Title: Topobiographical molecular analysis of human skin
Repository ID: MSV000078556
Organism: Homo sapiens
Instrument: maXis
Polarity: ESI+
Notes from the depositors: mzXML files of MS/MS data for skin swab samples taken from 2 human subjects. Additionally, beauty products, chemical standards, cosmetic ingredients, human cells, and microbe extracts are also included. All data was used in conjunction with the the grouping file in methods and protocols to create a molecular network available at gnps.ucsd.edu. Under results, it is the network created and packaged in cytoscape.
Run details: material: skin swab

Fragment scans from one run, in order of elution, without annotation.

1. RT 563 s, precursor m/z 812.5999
m/z (Th): 812.5952,810.6124,810.1135,809.6112,365.1298,291.2108,173.1537,117.0915,116.0796,115.1105
Int.: 1000,571,868,932,106,82,280,156,70,169

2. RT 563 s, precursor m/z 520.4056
m/z (Th): 520.4005,337.3138,324.2992,323.2942,297.1833,283.1759,193.1174,164.0776,163.0750,105.0327
Int.: 54,106,243,1000,62,56,71,106,644,194

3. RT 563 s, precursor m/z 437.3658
m/z (Th): 437.3594,435.2569,421.3483,412.7681,391.3420,385.3798,352.2051,337.1152,298.2960,139.1073
Int.: 1000,61,61,56,97,61,61,56,56,59

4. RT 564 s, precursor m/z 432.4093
m/z (Th): 415.3776,365.1399,354.1707,311.1590,299.2842,298.2831,297.2783,287.2189,167.0732,133.0857
Int.: 122,80,51,55,78,240,1000,55,89,53

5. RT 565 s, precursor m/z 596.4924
m/z (Th): 296.1916,295.1892,277.1812,215.1247,213.1126,183.1026,153.0961,125.0964,125.0569,111.0830
Int.: 202,1000,149,122,140,488,152,179,101,125

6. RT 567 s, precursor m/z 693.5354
m/z (Th): 691.5605,691.4990,691.4272,691.0012,690.5944,309.2749,281.2427,256.2366,255.2333,173.1543
Int.: 295,237,468,266,302,281,223,324,1000,324

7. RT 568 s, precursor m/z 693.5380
m/z (Th): 693.5298,691.4333,685.0189,337.0987,281.2438,255.2299,233.1731,175.1323,117.0915,115.1108
Int.: 1000,63,68,54,52,213,68,61,60,99

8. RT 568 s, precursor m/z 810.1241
m/z (Th): 810.1157,807.6730,807.5948,429.2834,307.2599,281.2481,175.1315,173.1533,117.0917,115.1117
Int.: 1000,154,77,80,88,144,111,116,140,171

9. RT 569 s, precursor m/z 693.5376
m/z (Th): 693.5298,686.0157,685.5131,685.0154,255.2343,231.1934,175.1338,174.1601,173.1519,115.1110
Int.: 1000,49,61,69,88,40,51,52,96,60

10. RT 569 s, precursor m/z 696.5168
m/z (Th): 696.5087,694.5322,694.0314,693.5306,692.6049,686.0315,685.5153,685.0198,173.1523,115.1126
Int.: 573,375,1000,738,57,59,94,98,79,101

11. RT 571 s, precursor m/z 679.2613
m/z (Th): 677.4672,676.6021,676.5302,663.4615,367.1409,366.1395,365.1348,338.1084,337.1061,173.1567
Int.: 62,43,36,46,53,236,1000,115,587,58

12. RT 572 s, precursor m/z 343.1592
m/z (Th): 341.2643,177.1334,164.0789,163.0743,137.9209,107.9635,106.0365,105.0682,105.0332,98.0124
Int.: 131,53,175,1000,57,78,90,51,375,53

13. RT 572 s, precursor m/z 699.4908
m/z (Th): 699.4897,697.5090,697.0118,696.5090,696.0073,695.5082,687.5007,173.1532,117.0934
Int.: 321,170,590,1000,747,33,31,46,30

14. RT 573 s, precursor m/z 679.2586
m/z (Th): 663.4716,379.9539,367.1390,366.1405,365.1351,338.1096,337.1048,301.7368,283.2640,115.1123
Int.: 77,55,71,456,1000,132,698,68,55,75

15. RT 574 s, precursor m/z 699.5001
m/z (Th): 697.5110,697.0098,696.5101,696.0081,687.5020,243.1760,231.1921,214.1570,173.1535,115.1127
Int.: 195,541,992,1000,48,50,35,38,78,36

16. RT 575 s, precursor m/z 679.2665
m/z (Th): 677.5292,677.4467,676.4566,675.5045,367.1403,366.1388,365.1354,338.1071,337.1035,283.2583
Int.: 48,42,46,38,32,202,1000,96,537,51

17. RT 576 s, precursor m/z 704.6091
m/z (Th): 704.6038,701.5583,701.5001,366.1392,365.1363,331.2415,309.2749,280.1894,163.0753,117.0952
Int.: 314,94,115,211,1000,91,94,117,103,98

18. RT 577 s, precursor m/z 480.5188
m/z (Th): 435.3797,427.2710,256.2637,244.2290,243.9414,224.0790,221.2188,147.1132,141.1119,139.9105
Int.: 700,540,640,460,460,540,460,480,1000,580

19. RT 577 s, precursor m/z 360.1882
m/z (Th): 164.0791,163.0753,158.9625,106.0374,105.0333
Int.: 166,1000,32,69,303

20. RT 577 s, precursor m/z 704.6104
m/z (Th): 704.6078,702.6030,701.5201,366.1374,365.1347,309.2791,282.2480,281.2461,253.2035,227.2040
Int.: 220,105,89,222,1000,82,72,183,68,82

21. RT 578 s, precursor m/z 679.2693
m/z (Th): 677.6028,629.9464,422.3615,383.1380,366.1387,365.1359,338.1072,337.1044,233.1751,137.1351
Int.: 82,46,54,52,236,1000,170,747,61,45

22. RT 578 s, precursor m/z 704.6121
m/z (Th): 601.9525,367.1444,366.1387,365.1354,269.2425,253.2227,227.2072,173.1521,150.1435,105.0377
Int.: 57,59,267,1000,77,65,73,77,55,55

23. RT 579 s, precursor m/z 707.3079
m/z (Th): 704.6014,704.4449,703.5469,604.4286,603.4041,367.1382,366.1372,365.1349,281.2467,121.1031
Int.: 55,52,52,53,49,53,220,1000,58,41

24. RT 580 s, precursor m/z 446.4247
m/z (Th): 429.3918,399.0819,365.1213,312.2977,311.2932,275.0442,229.2189,201.1675,194.9498,145.1280
Int.: 131,99,91,270,1000,88,91,84,91,109

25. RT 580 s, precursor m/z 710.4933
m/z (Th): 710.4869,708.5850,605.4261,603.4172,367.1471,366.1366,365.1346,281.2436,227.2009,213.1808
Int.: 132,142,95,172,145,292,1000,140,130,90

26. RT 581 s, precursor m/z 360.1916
m/z (Th): 165.0823,164.0777,163.0751,106.0380,105.0334
Int.: 35,118,1000,40,318

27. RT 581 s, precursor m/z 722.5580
m/z (Th): 722.5493,719.6175,381.1042,308.2737,284.2635,282.2499,281.2461,173.1515,117.0914,115.1102
Int.: 1000,238,122,112,166,238,147,191,125,128

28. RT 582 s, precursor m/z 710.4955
m/z (Th): 708.5976,604.4122,561.3667,413.3248,366.1409,365.1340,309.2774,281.2433,227.2080,193.1659
Int.: 139,76,78,81,391,1000,127,137,120,90

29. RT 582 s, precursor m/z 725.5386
m/z (Th): 725.5304,723.5578,723.0517,722.5524,714.5375,381.1096,231.1976,173.1550,117.0887,115.1103
Int.: 581,501,1000,742,90,88,141,204,148,95

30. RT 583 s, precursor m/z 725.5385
m/z (Th): 725.5301,723.5543,723.0510,722.5526,714.5386,714.0358,289.2378,233.1770,173.1554,115.1110
Int.: 601,517,1000,873,53,50,55,68,112,58
